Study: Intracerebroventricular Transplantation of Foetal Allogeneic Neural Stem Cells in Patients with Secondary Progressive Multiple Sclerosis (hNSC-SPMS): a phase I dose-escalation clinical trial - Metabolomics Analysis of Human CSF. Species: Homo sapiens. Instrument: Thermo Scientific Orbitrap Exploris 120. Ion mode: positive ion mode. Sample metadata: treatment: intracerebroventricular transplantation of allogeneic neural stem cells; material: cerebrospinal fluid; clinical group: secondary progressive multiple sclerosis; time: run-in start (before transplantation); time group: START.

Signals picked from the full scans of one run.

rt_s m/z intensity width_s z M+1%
271 170.1176 5.5e4 31 - -
271 193.9773 5.5e4 17 - -
271 101.0117 5.3e4 3 - -
271 657.2274 5.2e4 20 - -
271 213.1485 4.6e4 10 - -
271 90.5070 3.5e5 4 - -
271 83.0388 5.2e4 2 - -
271 113.5175 5.0e4 5 - -
271 303.8838 4.6e4 9 - -
272 98.0162 9.9e4 3 - -
272 195.0876 4.8e4 5 - -
272 78.5000 5.8e4 4 - -
272 110.5122 5.0e4 5 - -
272 195.1227 4.7e4 16 - -
272 87.5052 4.7e4 7 - -
273 119.0294 1.2e5 5 - -
273 312.2534 4.6e4 3 - -
273 187.9594 5.0e4 6 - -
273 97.9691 4.7e4 2 - -
273 112.0395 4.6e4 4 - -
274 98.0162 9.4e4 6 - -
274 90.5071 3.0e5 4 - -
274 101.0198 4.7e4 4 - -
274 237.1849 4.6e4 14 - -
275 160.9721 5.4e4 5 - -
275 482.1543 5.8e4 9 - -
275 197.1172 5.8e4 22 - -
275 182.9618 5.4e4 5 - -
275 557.1740 5.1e4 2 - -
276 160.9701 4.8e4 10 - -
276 87.5057 5.8e4 3 - -
276 101.0114 4.9e4 2 - -
277 85.0285 4.9e4 5 - -
277 610.1846 4.7e4 13 - -
277 746.1554 4.7e4 5 - -
277 392.0911 5.4e4 3 - -
277 101.0599 8.5e4 8 - -
277 141.9950 6.2e4 17 - -
277 112.5196 5.2e4 4 - -
277 173.9960 4.6e4 4 - -
278 177.9797 4.6e4 5 - -
278 171.1379 5.6e4 20 - -
279 90.5070 2.9e5 2 - -
279 140.9872 4.9e4 15 - -
279 112.5198 6.6e4 3 - -
280 87.5055 5.2e4 4 - -
280 584.2057 4.6e4 3 - -
280 105.9539 4.6e4 3 - -
280 98.0162 9.9e4 2 - -
280 503.1078 5.3e4 14 - -
281 119.0294 1.1e5 5 - -
281 111.5302 5.7e4 5 - -
281 101.0199 4.7e4 2 - -
281 166.0863 4.9e4 15 - -
281 333.2907 4.6e4 4 - -
282 78.9990 4.8e4 9 - -
282 295.8831 4.6e4 14 - -
283 375.0952 5.2e4 16 - -
283 87.5057 5.6e4 2 - -
283 213.1849 4.6e4 7 - -
283 90.5070 3.2e5 6 - -
283 101.0116 5.0e4 1 - -
283 93.5040 4.6e4 4 - -
284 373.0807 5.7e4 10 - -
284 385.3466 5.0e4 15 - -
284 171.1016 8.3e4 6 - -
284 119.5174 6.4e4 10 - -
284 113.5280 6.3e4 21 - -
285 101.0199 5.6e4 6 - -
285 116.0528 5.2e4 2 - -
285 110.0602 4.9e4 26 - -
285 98.0162 1.1e5 6 - -
285 88.0232 4.6e4 3 - -
286 230.9825 5.0e4 5 - -
286 305.2475 5.3e4 11 - -
286 219.2107 4.7e4 3 - -
286 224.1281 4.6e4 7 - -
287 119.0295 1.2e5 4 - -
287 143.9590 6.7e4 24 - -
287 342.3084 5.2e4 23 - -
287 87.5057 5.5e4 4 - -
287 154.0863 5.2e4 11 - -
287 597.1349 4.7e4 2 - -
288 296.5380 4.6e4 5 - -
288 333.2908 5.9e4 7 - -
288 195.0876 4.7e4 3 - -
288 78.5003 6.2e4 3 - -
289 90.5071 3.2e5 5 - -
289 119.0294 9.3e4 2 - -
289 87.5056 5.0e4 2 - -
290 303.8838 5.7e4 11 - -
291 329.2687 4.8e4 6 - -
291 149.9560 4.8e4 6 - -
291 98.0162 9.3e4 5 - -
291 90.5071 2.9e5 2 - -
291 119.0294 1.1e5 2 - -
291 111.5302 5.9e4 8 - -
292 230.9825 4.9e4 8 - -
292 125.5356 4.7e4 3 - -
292 209.1536 4.8e4 9 - -
292 93.0043 5.8e4 4 - -
294 101.0116 4.9e4 6 - -
294 78.5003 4.7e4 3 - -
294 482.1544 4.7e4 16 - -
294 113.5280 4.9e4 3 - -
294 98.0161 7.8e4 1 - -
294 85.0285 4.9e4 11 - -
295 98.0162 9.8e4 2 - -
296 143.9590 6.3e4 9 - -
297 101.0117 6.7e4 2 - -
298 119.0294 1.2e5 2 - -
299 239.1642 4.8e4 3 - -
